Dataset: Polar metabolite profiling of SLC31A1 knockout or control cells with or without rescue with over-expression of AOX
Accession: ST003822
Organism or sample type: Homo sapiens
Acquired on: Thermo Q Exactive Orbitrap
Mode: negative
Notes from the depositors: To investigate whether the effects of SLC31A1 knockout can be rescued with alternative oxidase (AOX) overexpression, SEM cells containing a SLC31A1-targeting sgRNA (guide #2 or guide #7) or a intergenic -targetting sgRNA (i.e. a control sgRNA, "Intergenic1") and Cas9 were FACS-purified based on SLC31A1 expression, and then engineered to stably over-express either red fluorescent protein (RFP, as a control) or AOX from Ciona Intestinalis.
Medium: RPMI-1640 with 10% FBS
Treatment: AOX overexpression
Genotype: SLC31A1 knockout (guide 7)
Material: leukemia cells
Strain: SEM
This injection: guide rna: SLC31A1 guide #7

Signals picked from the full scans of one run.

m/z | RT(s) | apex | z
405.087 | 475 | 1.4e5 | -
245.078 | 475 | 1.3e5 | -
357.068 | 477 | 2.6e5 | -
381.080 | 477 | 2.4e5 | -
323.026 | 477 | 1.7e5 | -
297.047 | 477 | 1.4e5 | -
322.002 | 477 | 1.4e5 | -
404.044 | 477 | 1.3e5 | -
247.026 | 477 | 1.2e5 | -
230.987 | 477 | 1.1e5 | -
343.053 | 478 | 2.1e5 | -
311.062 | 478 | 1.4e6 | -
249.025 | 478 | 1.3e6 | 1
145.060 | 478 | 1.1e6 | -
226.013 | 478 | 1.1e6 | -
210.983 | 478 | 5.9e5 | -
273.073 | 478 | 5.8e5 | -
326.073 | 478 | 4.5e5 | -
135.041 | 478 | 3.6e5 | -
327.048 | 478 | 2.0e5 | -
374.082 | 478 | 1.9e5 | -
237.062 | 478 | 1.8e5 | -
244.023 | 478 | 1.5e5 | -
223.046 | 478 | 1.3e5 | -
441.035 | 478 | 1.3e5 | -
325.041 | 478 | 1.1e5 | -
273.062 | 478 | 1.1e5 | -
228.010 | 480 | 3.0e5 | -
263.041 | 480 | 2.9e5 | -
305.016 | 480 | 2.8e5 | -
333.083 | 480 | 2.2e5 | -
319.031 | 480 | 1.9e5 | -
243.063 | 480 | 1.4e5 | -
276.988 | 480 | 1.4e5 | -
387.057 | 480 | 1.3e5 | -
437.072 | 480 | 1.3e5 | -
365.054 | 481 | 1.3e6 | -
383.047 | 481 | 1.2e6 | 1
391.033 | 481 | 1.2e6 | -
291.084 | 481 | 1.2e6 | 1
148.022 | 481 | 4.4e5 | -
364.058 | 481 | 3.4e5 | -
371.047 | 481 | 2.3e5 | -
312.066 | 481 | 1.9e5 | -
297.023 | 481 | 1.9e5 | -
349.059 | 481 | 1.8e5 | -
315.057 | 481 | 1.7e5 | -
437.105 | 481 | 1.5e5 | -
487.094 | 481 | 1.5e5 | -
393.068 | 481 | 1.4e5 | 1
347.062 | 481 | 1.4e5 | -
504.108 | 481 | 1.2e5 | -
227.202 | 481 | 1.2e5 | -
497.025 | 483 | 1.6e5 | -
130.023 | 483 | 6.9e5 | -
149.046 | 483 | 5.4e5 | -
288.041 | 483 | 5.1e5 | -
178.992 | 483 | 4.9e5 | -
364.041 | 483 | 4.1e5 | -
395.064 | 483 | 3.3e5 | -
319.048 | 483 | 2.8e5 | -
390.037 | 483 | 2.5e5 | -
469.030 | 483 | 2.5e5 | -
335.060 | 483 | 2.3e5 | -
375.999 | 483 | 2.2e5 | -
331.029 | 483 | 1.8e5 | -
426.937 | 483 | 1.4e5 | -
362.042 | 484 | 7.6e5 | -
331.068 | 484 | 6.6e5 | 1
403.062 | 484 | 2.7e5 | -
154.015 | 484 | 1.2e6 | -
317.033 | 484 | 9.0e5 | -
214.997 | 484 | 8.1e5 | -
338.045 | 484 | 7.5e5 | 1
345.028 | 484 | 4.7e5 | 1
348.058 | 484 | 3.5e5 | -
323.080 | 484 | 3.5e5 | -
112.986 | 484 | 3.1e5 | -
285.025 | 484 | 2.8e5 | 1
390.049 | 484 | 2.8e5 | -
358.040 | 484 | 2.8e5 | -
366.057 | 484 | 2.3e5 | -
183.007 | 484 | 2.3e5 | -
249.042 | 484 | 2.2e5 | -
73.029 | 484 | 2.1e5 | -
374.054 | 484 | 1.8e5 | -
341.074 | 484 | 1.6e5 | -
344.032 | 484 | 1.5e5 | -
381.031 | 484 | 1.2e5 | -
346.060 | 484 | 1.2e5 | -
247.995 | 484 | 1.1e5 | -
392.037 | 484 | 1.1e5 | -
241.035 | 484 | 1.1e5 | -
235.046 | 486 | 7.6e5 | 1
323.043 | 486 | 5.7e5 | 1
145.028 | 486 | 3.9e5 | -
144.997 | 486 | 3.9e5 | -
248.078 | 486 | 3.1e5 | -
379.033 | 486 | 2.7e5 | -
292.068 | 486 | 2.6e5 | -
